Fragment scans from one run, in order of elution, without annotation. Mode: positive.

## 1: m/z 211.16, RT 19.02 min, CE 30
mz,intensity
51.13,71
63.69,77
65.55,84
68.28,93
74.09,97
74.31,86
75.69,75
75.85,79
79.33,76
80.79,95
80.92,73
81.50,85
82.62,87
93.57,100
97.89,90
152.23,77
189.11,90
200.97,81

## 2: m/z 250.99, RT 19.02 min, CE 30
mz,intensity
56.96,23
65.41,22
67.99,26
68.07,25
68.81,31
73.98,36
77.13,27
77.24,31
79.33,27
82.21,27
89.84,28
90.42,26
90.67,25
96.96,25
102.10,25
102.35,27
174.59,33
199.71,27
222.53,100

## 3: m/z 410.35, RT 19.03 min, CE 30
mz,intensity
58.00,22
63.02,20
65.08,18
68.18,19
71.12,27
77.49,20
81.45,21
110.57,19
130.37,19
220.81,70
220.82,100
278.47,21
299.02,23
301.50,36
328.10,23

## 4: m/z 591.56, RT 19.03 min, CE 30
mz,intensity
51.56,24
65.46,19
68.16,25
68.23,20
71.12,22
76.59,21
77.02,23
77.25,20
77.40,20
80.84,23
95.23,21
114.24,22
149.81,19
198.32,23
301.49,100
325.29,23
329.38,23
477.40,23
481.39,24

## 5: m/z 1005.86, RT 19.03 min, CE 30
mz,intensity
73.10,27
76.91,27
77.98,30
79.01,32
88.59,29
88.83,31
98.74,29
100.59,36
110.75,30
111.97,30
127.17,29
130.62,31
148.17,30
187.12,31
191.48,32
257.90,28
271.03,29
301.48,100
301.50,62
340.55,36
367.66,31
485.98,33
526.46,32
767.71,34
833.49,37
851.25,39
881.23,34
921.10,39
949.39,34

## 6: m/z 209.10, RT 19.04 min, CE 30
mz,intensity
57.10,93
58.07,77
60.30,77
62.89,83
62.90,87
63.66,78
65.35,85
65.39,82
66.10,91
68.22,100
73.97,79
75.52,86
77.28,96
81.10,99
90.23,85
109.38,77
113.53,82
129.75,91

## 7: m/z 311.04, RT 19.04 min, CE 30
mz,intensity
57.10,33
62.24,35
62.85,34
68.07,34
73.96,34
77.11,28
80.87,32
81.28,30
85.16,31
90.23,34
91.26,30
95.47,30
95.59,28
101.83,34
115.68,36
123.58,28
141.20,32
164.47,27
165.56,34
224.23,100
234.17,31

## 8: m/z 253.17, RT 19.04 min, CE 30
mz,intensity
61.07,36
61.07,35
63.47,48
63.49,43
74.77,35
78.04,39
87.76,33
98.13,32
100.66,36
100.73,34
102.97,30
109.08,32
141.18,32
162.54,32
181.04,37
195.95,41
199.82,32
224.22,100

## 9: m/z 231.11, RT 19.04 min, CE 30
mz,intensity
54.05,37
55.25,36
56.43,45
61.27,40
62.86,39
62.89,39
62.90,47
65.38,39
65.40,39
65.40,34
65.41,43
65.42,35
68.12,56
68.14,50
74.05,43
77.28,46
77.29,44
81.92,34
85.95,40
116.68,45
132.16,49
163.29,50
225.60,100

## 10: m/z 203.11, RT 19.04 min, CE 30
mz,intensity
54.05,77
54.55,70
54.80,90
65.41,78
65.46,68
67.45,80
74.04,82
74.14,100
87.30,80
97.08,78
139.22,88
155.02,79

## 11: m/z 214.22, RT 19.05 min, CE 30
mz,intensity
58.20,92
62.84,99
65.21,85
65.26,77
65.35,81
65.35,83
65.39,87
65.41,86
70.75,100
76.29,90
83.75,89
84.36,83
132.24,98
174.47,80
174.59,97
189.60,86
192.89,79

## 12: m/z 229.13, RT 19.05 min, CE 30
mz,intensity
51.15,55
51.30,53
52.05,48
68.70,58
69.02,51
71.55,57
71.63,56
101.76,54
113.69,59
130.65,54
131.15,57
158.55,58
180.37,55
224.80,63
224.82,100

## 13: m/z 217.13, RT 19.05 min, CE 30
mz,intensity
50.90,85
53.31,87
55.77,90
56.07,70
58.09,80
61.57,80
62.82,91
62.90,81
63.02,91
65.31,83
68.08,94
68.11,100
82.71,72
89.18,76
94.63,77
100.60,71
132.58,81
141.94,74
186.16,92

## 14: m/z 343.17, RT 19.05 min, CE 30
mz,intensity
62.85,74
65.37,56
68.05,64
68.08,56
70.81,77
73.95,58
74.08,59
75.30,57
77.20,70
84.45,55
92.65,54
102.09,54
104.97,59
106.42,51
112.62,57
113.00,63
128.39,54
131.79,57
145.39,55
150.54,66
178.94,61
192.83,59
225.66,100
225.67,74
228.50,60
285.22,66

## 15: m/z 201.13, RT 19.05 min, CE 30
mz,intensity
50.12,72
56.57,81
57.34,90
58.69,81
62.47,88
63.40,80
68.17,90
68.66,100
69.22,85
98.14,81
104.78,81
105.29,91
111.00,76
120.26,74
125.66,79
149.96,89
165.46,81
169.49,91

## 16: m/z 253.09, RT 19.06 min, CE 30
mz,intensity
54.22,87
61.99,87
62.84,100
62.86,81
68.07,87
70.87,87
74.07,93
76.08,94
80.62,83
80.66,96
82.14,89
83.79,76
83.99,72
85.78,79
86.74,76
97.13,90
104.05,83
107.81,86
129.49,87
137.93,86
178.42,90
204.63,86
219.56,84
238.44,82

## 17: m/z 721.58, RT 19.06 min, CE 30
mz,intensity
51.47,32
62.81,30
65.35,43
65.42,33
68.02,39
74.08,37
75.19,33
93.97,35
94.71,38
97.27,33
103.64,33
139.17,38
210.59,34
223.58,100
685.84,35

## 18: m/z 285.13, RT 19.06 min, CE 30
mz,intensity
60.55,74
65.39,82
65.41,95
65.43,84
68.14,99
97.16,74
106.81,83
110.31,90
150.09,80
178.05,90
264.97,100

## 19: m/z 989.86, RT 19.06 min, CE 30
mz,intensity
68.73,24
75.02,25
78.20,25
78.21,23
79.68,25
91.07,26
112.41,28
115.32,24
139.33,25
160.39,31
194.81,23
211.70,24
223.17,22
232.98,26
252.32,28
269.79,24
301.49,100
325.36,27
475.80,25
526.59,27
838.16,33
864.09,36

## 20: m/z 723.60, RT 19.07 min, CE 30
mz,intensity
51.40,21
55.78,27
61.16,19
65.49,19
65.57,18
68.16,22
71.20,22
85.31,20
105.79,22
122.69,22
164.82,19
222.59,100
237.70,20
238.64,20
301.49,21
411.71,22
463.03,24
550.05,25

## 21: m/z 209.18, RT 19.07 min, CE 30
mz,intensity
55.48,74
65.39,74
65.41,77
65.48,90
68.29,97
68.30,77
70.97,76
71.15,95
74.15,78
76.04,85
90.61,83
91.67,86
109.38,81
112.78,75
114.18,96
125.34,99
126.40,100
206.71,84
207.14,80

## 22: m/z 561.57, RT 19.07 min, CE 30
mz,intensity
61.06,16
63.48,28
63.56,23
66.04,26
66.06,19
66.08,20
66.14,18
66.33,16
67.00,20
67.77,16
68.79,19
68.85,18
69.73,16
71.66,18
74.74,19
77.24,18
78.14,16
89.43,17
112.01,16
186.78,19
195.79,16
203.94,16
205.85,17
216.72,17
220.91,32
220.92,100
234.87,17
250.62,18
289.87,18
300.03,20
301.49,28
473.79,18

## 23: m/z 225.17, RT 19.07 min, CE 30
mz,intensity
60.38,79
60.79,74
65.16,92
65.46,90
65.46,96
68.21,84
71.03,79
74.12,85
74.13,100
80.76,74
92.33,73
97.57,86
98.91,77
103.82,82
132.05,91
138.24,83
157.80,74
172.10,96
197.97,72
201.55,77
203.14,82
203.65,74

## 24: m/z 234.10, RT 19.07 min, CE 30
mz,intensity
52.70,36
53.90,33
59.01,42
62.84,34
62.89,40
64.86,32
65.40,34
68.03,39
68.10,44
68.90,39
70.90,39
70.91,39
77.21,38
80.68,40
80.70,36
83.04,34
107.40,35
125.96,40
166.84,38
175.72,33
189.37,38
201.97,40
224.56,100
228.23,36

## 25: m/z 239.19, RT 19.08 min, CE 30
mz,intensity
65.30,31
75.01,34
94.62,37
107.46,36
107.71,32
112.90,32
117.10,33
182.02,34
195.14,32
222.74,74
222.75,100
231.87,34

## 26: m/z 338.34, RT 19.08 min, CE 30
mz,intensity
50.00,27
55.88,30
65.31,31
67.88,46
70.87,42
73.98,35
94.30,34
101.98,33
102.57,31
105.85,32
107.78,31
134.32,31
140.75,37
159.59,39
301.49,100

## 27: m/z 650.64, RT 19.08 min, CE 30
mz,intensity
54.04,44
54.51,42
77.76,48
80.58,45
104.93,50
127.49,47
160.74,59
169.53,52
188.59,49
200.35,44
265.18,49
301.49,100
301.84,48
525.92,49
557.63,52
584.36,54
602.10,63

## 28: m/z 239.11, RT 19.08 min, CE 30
mz,intensity
59.23,67
60.10,67
62.89,79
62.96,90
65.41,73
65.43,100
65.44,61
65.44,68
65.46,86
68.13,97
68.65,71
77.30,78
78.97,67
108.23,65
124.67,67
194.48,75
208.39,75

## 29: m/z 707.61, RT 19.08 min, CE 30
mz,intensity
51.31,31
60.45,36
62.85,31
62.89,35
65.41,28
65.43,30
68.02,32
77.61,28
107.97,29
118.45,34
148.17,30
184.49,36
205.36,30
213.66,34
224.93,100
259.89,36
290.76,38
356.73,31
409.35,35
435.33,32
673.35,37

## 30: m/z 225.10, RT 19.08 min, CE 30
mz,intensity
52.37,75
56.25,72
58.79,78
59.98,81
60.44,80
60.48,74
65.34,96
66.91,74
68.06,83
68.09,88
77.19,83
77.26,97
96.83,82
97.31,74
108.50,100
115.50,81
118.32,84
132.60,95
139.70,90
207.14,82

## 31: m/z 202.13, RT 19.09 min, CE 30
mz,intensity
55.30,75
60.64,77
62.85,74
62.88,84
65.14,72
65.38,80
65.39,86
68.13,96
81.40,81
86.80,81
89.99,95
92.69,91
127.23,89
133.47,76
147.54,84
157.82,79
174.19,100
188.12,83

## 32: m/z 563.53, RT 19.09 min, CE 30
mz,intensity
61.83,23
62.47,24
63.31,23
63.50,31
66.06,26
66.92,25
71.38,23
78.29,23
87.40,23
97.31,22
103.93,24
125.47,26
133.33,26
183.53,26
216.59,27
220.49,24
220.90,100
220.92,97
238.99,24
265.18,28
301.49,71
319.39,22
339.43,28
381.07,25
499.68,25

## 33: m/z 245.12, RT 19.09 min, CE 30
mz,intensity
56.43,49
59.99,49
62.37,61
64.82,53
64.88,53
64.89,49
64.91,39
64.94,43
67.52,58
67.56,56
67.95,44
70.41,60
71.70,50
101.40,46
105.33,55
106.64,46
106.66,59
107.29,51
120.56,49
127.13,46
150.02,47
157.71,52
180.37,49
213.27,48
223.84,89
223.85,100
232.20,57
234.84,52
242.12,53

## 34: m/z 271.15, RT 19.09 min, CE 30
mz,intensity
51.56,51
53.00,50
59.83,50
62.29,58
62.36,52
62.39,52
64.01,46
64.08,52
64.85,55
64.94,80
64.98,57
65.02,52
67.62,56
70.32,58
70.41,56
73.48,66
80.15,64
80.87,51
84.78,57
96.45,55
130.54,54
153.16,52
166.34,58
222.90,100
222.91,99
249.50,54

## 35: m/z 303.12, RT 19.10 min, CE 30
mz,intensity
51.19,30
53.77,32
59.96,34
61.61,35
65.73,42
68.42,40
71.23,36
73.39,39
77.68,35
78.66,43
81.00,40
81.73,39
89.92,39
108.44,37
119.99,45
132.55,39
180.50,50
190.23,36
223.25,40
223.27,100
260.57,43
273.01,38

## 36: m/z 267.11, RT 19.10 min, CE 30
mz,intensity
51.15,84
53.34,90
56.07,83
57.24,94
62.83,89
64.78,73
68.21,100
87.03,98
104.02,89
104.93,94
112.61,83
208.72,97
233.84,91
250.80,87
264.29,92

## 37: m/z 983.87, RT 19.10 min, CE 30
mz,intensity
68.17,21
77.35,19
80.83,19
85.29,18
87.55,21
97.04,23
108.28,19
117.13,18
136.17,19
142.82,18
172.93,19
197.75,23
213.55,19
221.95,100
251.14,19
293.85,18
301.49,33
385.87,18
428.76,22
458.53,20
492.69,19
497.39,19
728.19,20

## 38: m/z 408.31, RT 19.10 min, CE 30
mz,intensity
50.99,48
51.10,50
65.44,64
71.03,60
73.98,50
80.64,49
87.00,46
97.09,50
101.67,49
121.81,53
126.83,50
181.32,47
187.72,63
188.32,50
224.06,100
390.60,55

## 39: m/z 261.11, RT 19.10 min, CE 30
mz,intensity
60.05,11
62.91,13
65.53,12
66.22,13
73.86,13
74.10,12
74.19,14
81.26,14
110.87,15
114.36,13
115.38,14
157.72,13
159.87,14
164.10,14
173.88,12
220.72,100

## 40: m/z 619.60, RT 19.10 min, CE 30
mz,intensity
55.17,23
60.48,22
63.59,27
63.59,20
63.62,22
66.16,20
66.16,21
66.60,19
68.87,34
74.88,20
81.66,22
81.74,22
102.10,18
161.25,20
173.02,21
220.70,80
220.72,100
301.48,26
301.50,27
381.47,20

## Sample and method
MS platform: Thermo Q Exactive HF-X Orbitrap
Sample: method: reversed phase C30, polarity switching; run type: pooled QC; chromatography: Reversed phase; Thermo Accucore C30 (150 x 2.1 mm, 2.6 µm); sample source: Plasma VLDL Fraction; sec fraction: QC Pool; material: Blood (plasma)
Title: Lipidomics characterization from plasma VLDL fractions isolated from human PNPLA3 wild type and human PNPLA3(I148M) knock in mice.
